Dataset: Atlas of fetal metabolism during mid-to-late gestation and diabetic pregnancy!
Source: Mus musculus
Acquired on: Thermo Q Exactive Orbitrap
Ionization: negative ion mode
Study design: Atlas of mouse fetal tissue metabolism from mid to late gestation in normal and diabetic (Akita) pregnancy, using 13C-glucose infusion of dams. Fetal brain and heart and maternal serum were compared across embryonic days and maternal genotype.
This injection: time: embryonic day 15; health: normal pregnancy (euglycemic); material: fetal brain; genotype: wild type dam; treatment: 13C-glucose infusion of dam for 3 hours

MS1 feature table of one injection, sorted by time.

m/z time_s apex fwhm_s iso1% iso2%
272.915 1305 8.5e3 121 - -
388.027 1305 8.2e3 127 - -
346.875 1312 9.8e3 148 - -
158.974 1315 2.5e4 162 - -
192.974 1315 2.5e4 151 - -
276.925 1315 1.2e4 148 - -
268.919 1315 1.1e4 141 - -
212.961 1315 9.1e3 138 - -
126.029 1319 1.0e4 227 - -
184.060 1319 8.4e3 111 - -
184.952 1323 1.5e4 93 - -
99.006 1323 8.7e3 41 - -
328.886 1326 1.2e4 148 - -
198.916 1326 1.1e4 113 - -
366.045 1326 9.0e3 117 - -
168.959 1329 4.5e4 151 - -
208.952 1329 1.2e4 138 - -
184.892 1329 9.8e3 34 - -
298.939 1329 8.3e3 131 - -
212.949 1333 2.3e4 141 - -
254.930 1333 2.1e4 148 - -
372.875 1333 1.3e4 155 - -
152.925 1333 1.1e4 135 - -
133.017 1333 8.7e3 141 - -
256.915 1333 8.6e3 145 - -
182.897 1336 3.0e4 27 - -
288.069 1336 2.2e4 155 - -
198.948 1336 1.4e4 152 - -
156.947 1336 1.1e4 145 - -
272.928 1336 9.2e3 103 - -
105.018 1336 8.5e3 283 - -
176.934 1339 5.8e4 168 - -
292.915 1339 1.5e4 131 - -
218.897 1339 8.2e3 24 - -
152.982 1346 3.4e4 155 - -
123.018 1346 1.3e4 109 - -
101.034 1346 9.0e3 183 - -
183.028 1350 3.7e4 24 - -
276.900 1350 1.6e4 175 - -
74.992 1353 7.2e4 200 - -
134.959 1353 4.5e4 179 - -
182.930 1353 3.7e4 61 - -
188.953 1353 2.3e4 148 - -
214.932 1353 2.1e4 145 - -
165.942 1353 1.2e4 151 - -
112.934 1353 1.1e4 158 - -
156.941 1356 1.9e5 158 - -
140.964 1356 1.3e5 158 13 15
114.950 1356 4.4e4 179 - -
268.070 1356 4.2e4 148 - -
148.960 1356 3.6e4 141 - -
280.904 1356 3.0e4 145 - -
132.983 1356 2.6e4 145 - -
172.975 1356 2.3e4 134 - -
190.917 1356 1.9e4 106 - -
206.936 1356 1.3e4 155 - -
284.047 1356 1.3e4 130 - -
75.993 1356 1.1e4 179 - -
371.964 1356 1.0e4 151 - -
322.860 1356 9.6e3 41 - -
236.914 1356 9.0e3 51 - -
72.991 1356 8.8e3 161 - -
222.914 1360 1.1e5 151 - -
106.039 1360 1.1e5 68 - -
180.956 1360 1.1e5 158 13 -
109.039 1360 8.9e4 75 - -
246.929 1360 7.3e4 158 12 16
83.023 1360 5.2e4 81 - -
136.050 1360 4.9e4 54 - -
125.034 1360 4.1e4 95 - -
148.050 1360 3.7e4 47 - -
122.034 1360 3.4e4 51 - -
113.034 1360 3.1e4 123 - -
132.055 1360 2.7e4 64 - -
107.023 1360 2.7e4 68 - -
134.034 1360 2.7e4 82 - -
262.906 1360 2.7e4 134 - -
97.039 1360 2.4e4 99 - -
312.900 1360 2.2e4 155 - -
305.993 1360 2.2e4 151 - -
163.061 1360 2.2e4 34 - -
108.019 1360 2.1e4 24 - -
256.889 1360 2.1e4 124 - -
175.061 1360 1.9e4 48 - -
290.016 1360 1.9e4 155 - -
140.045 1360 1.9e4 34 - -
238.947 1360 1.9e4 151 - -
95.023 1360 1.9e4 95 - -
164.045 1360 1.8e4 30 - -
166.060 1360 1.8e4 113 - -
306.896 1360 1.8e4 155 - -
138.029 1360 1.7e4 48 - -
110.034 1360 1.7e4 95 - -
124.050 1360 1.7e4 89 - -
152.045 1360 1.6e4 58 - -
150.065 1360 1.5e4 48 - -
82.028 1360 1.5e4 102 - -
91.029 1360 1.5e4 88 - -
139.050 1360 1.4e4 89 - -
107.035 1360 1.4e4 75 - -
